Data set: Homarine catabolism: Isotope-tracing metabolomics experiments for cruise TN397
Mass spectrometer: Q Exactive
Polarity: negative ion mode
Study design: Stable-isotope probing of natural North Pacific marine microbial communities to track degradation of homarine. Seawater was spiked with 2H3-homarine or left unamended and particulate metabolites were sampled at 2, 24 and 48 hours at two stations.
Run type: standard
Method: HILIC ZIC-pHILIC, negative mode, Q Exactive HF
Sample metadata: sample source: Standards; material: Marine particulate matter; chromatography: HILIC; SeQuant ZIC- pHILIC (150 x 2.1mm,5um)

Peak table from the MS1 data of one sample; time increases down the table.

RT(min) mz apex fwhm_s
22.90 136.0142 6.2e4 54
22.90 190.0617 6.1e4 54
22.90 158.0544 4.2e4 15
22.92 108.0192 5.3e5 66
22.92 61.0269 1.0e5 27
22.93 118.0036 6.0e4 64
22.93 219.0883 4.7e4 34
22.99 90.0086 5.5e5 17
22.99 75.0076 4.5e5 106
22.99 144.0558 1.5e5 9
22.99 205.0727 1.1e5 6
22.99 188.0573 1.1e5 30
22.99 192.0774 6.4e4 18
22.99 169.0513 5.1e4 28
22.99 170.0464 4.8e4 7
22.99 178.0728 4.6e4 8
22.99 230.0682 4.5e4 6
23.01 65.9973 5.2e5 67
23.01 93.0083 5.2e5 98
23.01 124.0506 4.9e5 11
23.01 123.0553 4.8e5 58
23.01 73.0157 4.5e5 31
23.01 121.0397 4.4e5 28
23.01 69.0082 4.3e5 6
23.01 175.0619 3.8e5 83
23.01 113.0346 3.7e5 38
23.01 119.0240 2.6e5 10
23.01 94.0035 2.4e5 6
23.01 84.0079 2.3e5 383
23.01 120.0193 2.0e5 38
23.01 127.0503 2.0e5 112
23.01 150.0300 1.9e5 37
23.01 135.0302 1.6e5 34
23.01 104.0243 1.5e5 68
23.01 179.0568 1.5e5 9
23.01 191.0569 1.3e5 20
23.01 154.0614 1.2e5 16
23.01 147.0303 1.2e5 36
23.01 97.0032 1.0e5 20
23.01 85.0396 9.9e4 60
23.01 149.0347 9.7e4 20
23.01 162.0301 8.2e4 32
23.01 124.0393 7.8e4 11
23.01 80.0242 6.8e4 15
23.01 180.0408 5.8e4 17
23.01 167.0454 5.8e4 6
23.01 96.0317 5.8e4 27
23.01 163.0506 4.9e4 13
23.01 244.0840 4.5e4 12
23.02 135.0190 9.1e4 21
23.02 149.0541 7.0e4 48
23.04 114.0185 1.9e5 7
23.04 217.0727 5.1e4 9
23.04 143.0453 4.5e4 19
23.05 61.0024 1.1e5 4
23.05 174.9404 5.7e4 35
23.05 92.9662 4.1e4 10
23.09 263.9118 5.5e4 41
23.09 115.0055 4.2e4 8
23.10 61.0271 9.9e4 16
23.10 214.0796 8.2e4 13
23.13 61.0175 2.9e5 8
23.15 96.0444 6.0e4 7
23.15 119.0353 4.3e4 14
23.16 90.0086 4.7e5 6
23.16 116.0243 2.2e5 8
23.16 110.0237 1.5e5 24
23.16 137.0459 1.0e5 7
23.16 93.0447 6.8e4 13
23.16 115.0291 6.3e4 11
23.16 160.0622 6.1e4 6
23.16 68.0242 5.7e4 6
23.16 167.0456 5.2e4 7
23.16 106.0161 4.9e4 9
23.16 194.0566 4.5e4 5
23.16 217.0727 4.5e4 11
23.16 228.0889 4.3e4 24
23.16 163.0507 4.2e4 11
23.16 113.0233 4.1e4 19
23.19 109.0032 5.0e4 7
23.19 115.0058 4.9e4 19
23.19 191.0932 4.5e4 19
23.26 214.0810 7.2e4 18
23.27 251.9216 4.5e4 7
23.29 75.0075 4.6e5 13
23.29 61.0359 8.9e4 12
23.29 102.9876 8.8e4 33
23.29 248.9659 5.8e4 15
23.29 176.0572 5.1e4 19
23.29 138.9135 4.9e4 40
23.29 199.0619 4.4e4 11
23.29 226.9032 4.1e4 15
23.30 100.0029 1.3e5 107
23.30 192.9719 1.1e5 31
23.30 156.0559 4.7e4 7
23.32 61.0175 2.5e5 6
23.32 61.0015 1.7e5 8
23.33 108.0274 6.2e4 7
23.33 107.0369 4.9e4 7
23.33 141.0659 4.6e4 19
23.33 80.0242 4.6e4 12
23.33 139.0616 4.4e4 7
23.33 190.9182 4.4e4 14
23.33 83.0320 4.3e4 11
23.33 110.0368 4.3e4 18
23.35 134.9809 2.9e5 132
23.36 144.9745 4.1e4 22
23.38 61.0096 7.7e4 10
23.39 87.0188 1.3e5 33
23.39 61.0268 9.0e4 27
23.41 61.9960 4.1e5 7
23.41 61.0041 6.5e4 8
23.43 208.9496 7.3e4 181
23.43 153.0661 4.0e4 14
23.46 172.0509 4.9e4 23
23.47 61.0175 3.7e5 9
23.47 117.9277 4.9e4 7
23.49 61.0275 5.4e4 9
23.49 99.0270 4.7e4 12
23.50 227.0575 4.7e4 38
23.50 190.9180 4.0e4 7
23.53 156.9423 5.8e4 72
23.53 126.0550 4.3e4 6
23.56 92.9662 4.0e4 33
23.58 82.0399 4.1e5 15
23.63 94.9919 3.3e5 57
23.66 61.0086 9.5e4 12
23.67 61.0368 7.1e4 13
23.67 103.0138 5.0e4 10
23.67 93.0195 4.9e4 18
23.69 198.0781 4.5e4 15
23.70 115.0138 1.2e5 29
23.70 207.9528 7.1e4 72
23.70 160.0621 5.7e4 7
23.72 143.0705 5.2e4 19
23.72 248.9658 5.2e4 11
23.72 117.0546 4.0e4 12
23.73 97.0396 5.3e5 23
23.75 76.9969 5.1e4 19
23.75 68.0242 4.7e4 23
23.78 120.9713 5.4e4 29
23.81 152.9827 4.8e4 7
23.83 135.9817 5.9e4 38
23.84 94.9919 3.1e5 6
23.87 61.1153 2.3e5 6
23.89 61.0042 5.9e4 8
23.89 91.0306 4.8e4 7
23.90 61.9882 4.6e4 11
23.90 232.0838 4.4e4 6
23.92 203.0933 4.8e4 6
23.97 124.0506 4.4e5 4
23.97 82.0399 4.4e5 12
23.97 164.0822 5.7e4 45
23.97 98.0429 5.4e4 18
23.97 84.0443 4.9e4 7
23.98 114.0186 4.0e5 25
23.98 109.0145 5.0e4 21
23.98 191.0932 4.7e4 14
24.00 61.0174 4.9e5 9
24.00 94.9919 2.8e5 27
24.00 112.0505 9.4e4 25
24.00 157.0113 6.8e4 12
24.00 142.0401 6.7e4 52
24.00 192.0773 5.5e4 27
24.00 220.0838 5.2e4 40
24.00 119.0353 4.9e4 38
24.00 226.9006 4.0e4 6
24.01 121.0397 5.3e5 15
24.01 120.0557 3.5e5 96
24.01 129.0296 2.6e5 64
24.01 176.0572 5.7e4 30
24.01 119.0604 5.2e4 23
24.01 117.0448 5.0e4 45
24.01 124.0268 4.7e4 10
24.03 112.9982 1.7e5 74
24.03 140.0344 5.6e4 25
24.03 135.0667 5.4e4 21
24.04 126.0380 5.9e4 25
24.04 165.0774 5.5e4 4
24.04 147.0555 5.2e4 20
24.04 106.0161 4.2e4 7
24.04 157.0610 4.2e4 6
24.06 137.0458 1.7e5 55
24.06 61.0359 1.0e5 92
24.06 113.0233 6.9e4 19
24.06 142.0613 6.2e4 43
24.06 115.0291 5.2e4 51
24.06 162.0777 4.3e4 27
24.07 181.0725 6.3e4 20
24.09 61.9882 5.6e4 11
24.10 68.0242 6.7e4 29
24.10 100.9981 5.8e4 50
24.10 99.9879 5.2e4 38
24.10 87.0269 4.8e4 15
24.10 200.0573 4.5e4 8
24.10 139.0616 4.0e4 15
24.12 103.0389 2.2e5 86
24.13 82.0399 4.5e5 12
24.15 150.0300 3.1e5 50
24.15 118.0036 5.7e4 28
24.15 91.0306 5.5e4 5
24.15 172.0067 4.6e4 17
24.17 122.0430 5.4e4 11
24.17 108.0386 5.2e4 30
24.17 209.0675 4.9e4 19
24.17 117.0031 4.5e4 23
24.18 131.9905 7.3e4 66
24.18 160.0620 7.0e4 31
24.18 121.0033 6.1e4 24
24.18 127.0390 4.7e4 31
24.20 124.0506 4.9e5 8
24.20 61.0173 4.8e5 9
24.20 106.0158 6.6e4 23
24.20 114.0550 5.8e4 51
24.20 166.0251 4.8e4 19
24.20 171.0404 4.6e4 39
24.20 99.0440 4.0e4 5
24.21 165.0774 5.9e4 8
24.21 207.0883 5.7e4 42
24.21 153.0661 5.6e4 32
24.21 75.0188 5.2e4 23
24.23 61.0014 2.0e5 8
24.23 143.0704 5.5e4 40
24.24 218.0680 4.1e4 11
24.26 221.0678 5.7e4 26
24.26 185.0462 4.8e4 18
24.26 126.0662 4.4e4 13
24.26 83.0126 4.1e4 8
24.27 213.0733 7.9e4 6
24.27 227.0576 6.9e4 21
24.27 172.9762 4.5e4 20
24.29 80.0242 5.7e4 51
24.30 124.0506 4.4e5 7
24.30 84.0079 4.1e5 69
24.30 94.0035 2.2e5 30
24.30 61.9882 4.8e4 7
24.30 112.0267 4.8e4 6
24.35 90.0185 6.7e4 35
24.35 195.0518 4.5e4 13
24.36 97.0032 2.2e5 63
24.36 109.0226 5.2e4 21
24.36 226.8985 4.9e4 20
24.36 80.0004 4.0e4 5
24.38 96.0443 6.2e4 79
24.38 119.0352 5.4e4 6
24.40 111.0553 4.0e5 12
24.40 142.0500 5.0e4 7
24.41 61.0368 7.0e4 32
24.41 156.9422 6.6e4 8
24.41 214.0788 6.3e4 10
24.41 200.0572 4.8e4 12
24.43 117.0180 3.0e5 90
24.44 112.0222 6.3e4 39
24.46 76.9901 5.4e5 8
24.46 172.0509 5.3e4 44
24.47 87.0076 4.3e5 70
24.47 228.0696 4.4e4 12
24.49 101.0345 2.8e5 83
24.49 123.0077 6.5e4 25
24.49 186.0778 5.7e4 10
24.49 192.0773 4.4e4 19
24.50 102.0549 1.2e5 59
24.50 138.0380 6.2e4 23
24.50 218.0680 4.9e4 8
24.52 61.9960 5.1e5 87
24.52 119.0240 4.9e5 68
24.52 139.0504 3.5e5 68
24.52 67.0289 2.5e5 80
24.52 124.0142 1.3e5 31
24.52 108.0273 1.1e5 30
24.52 138.9134 6.5e4 45
24.52 112.0267 4.7e4 21
24.52 206.0566 4.3e4 14
24.54 232.0839 7.2e4 33
24.54 126.0380 6.5e4 47
24.54 111.0077 4.8e4 32
24.54 151.0253 4.2e4 9
24.55 82.0399 4.8e5 22
24.55 61.9981 1.1e5 71
24.55 196.0723 5.5e4 26
24.55 192.0410 4.7e4 19
24.55 164.0652 4.6e4 8
24.55 117.0032 4.6e4 7
24.57 207.0520 7.8e4 34
24.57 133.0591 7.2e4 6
24.57 120.0274 6.6e4 23
24.57 106.0160 5.7e4 17
24.57 191.0933 4.2e4 10
24.58 117.0447 5.3e4 18
24.60 143.0452 1.3e5 45
24.60 120.9712 5.1e4 6
24.61 208.9495 6.1e4 19
24.61 220.0835 4.9e4 10
24.63 121.0285 3.1e5 120
24.64 131.0453 4.7e4 6
24.64 151.0253 4.4e4 18
24.66 61.0174 4.8e5 6
24.66 94.0035 2.4e5 36
24.66 156.9423 4.9e4 16
24.67 82.9598 7.6e4 76
24.67 114.0550 4.9e4 25
24.69 166.0251 5.3e4 5
24.69 199.0619 4.6e4 14
24.71 186.0779 6.3e4 17
24.72 137.0457 1.5e5 6
24.72 198.0518 5.8e4 14
24.72 127.0390 5.3e4 11
24.72 84.0443 4.4e4 6
24.74 153.0297 1.6e5 68
24.74 142.0613 5.7e4 33
24.74 160.0620 5.2e4 28
24.74 63.9612 4.3e4 9
24.74 104.0341 4.1e4 17
24.75 66.0165 5.8e4 17
24.75 172.0510 5.5e4 14
24.77 61.0013 3.5e5 8
24.77 94.0287 3.5e5 73
24.77 88.0029 2.6e5 73
24.77 222.9296 9.4e4 21
24.77 61.0039 7.7e4 13
24.77 159.0403 5.5e4 17
24.78 76.0028 4.8e5 66
24.78 114.0186 4.8e5 58
24.78 110.0237 2.8e5 71
24.78 102.0185 2.2e5 63
24.78 96.0192 1.3e5 66
24.78 122.0237 1.1e5 17
24.78 232.0839 6.6e4 7
24.78 100.9981 6.4e4 19
24.78 184.0721 5.4e4 25
24.78 218.0680 5.0e4 19
24.78 192.0773 4.3e4 8
24.78 119.0604 4.2e4 25
24.78 190.9180 4.1e4 15
24.80 127.0503 3.5e5 68
24.80 157.0610 5.6e4 10
24.82 61.0367 8.3e4 21
24.82 99.0552 6.9e4 75
24.82 135.9441 5.5e4 6
24.82 148.0144 4.9e4 11
24.82 104.0342 4.1e4 9
24.83 72.9919 5.3e5 64
24.83 124.0506 5.0e5 34
24.83 126.0186 1.5e5 55
24.83 103.0025 6.0e4 57
24.83 228.0698 4.3e4 14
24.85 100.0029 3.5e5 67
24.85 115.0138 1.9e5 53
24.85 112.0029 1.9e5 59
24.85 97.0113 4.5e4 30
24.86 141.0296 2.6e5 64
24.86 84.0272 2.1e5 71
24.86 207.0883 5.3e4 19
24.88 114.0379 5.4e4 21
24.89 85.0032 4.2e5 66
24.92 164.0821 5.6e4 33
24.94 129.0296 2.2e5 18
24.94 112.0393 2.1e5 68
24.94 112.0141 1.3e5 35
24.94 115.0502 1.2e5 54
24.95 105.0447 5.3e5 64
24.95 111.0553 4.5e5 32
24.95 123.0189 4.0e5 68
24.95 100.0393 2.6e5 88
24.95 128.0343 1.9e5 71
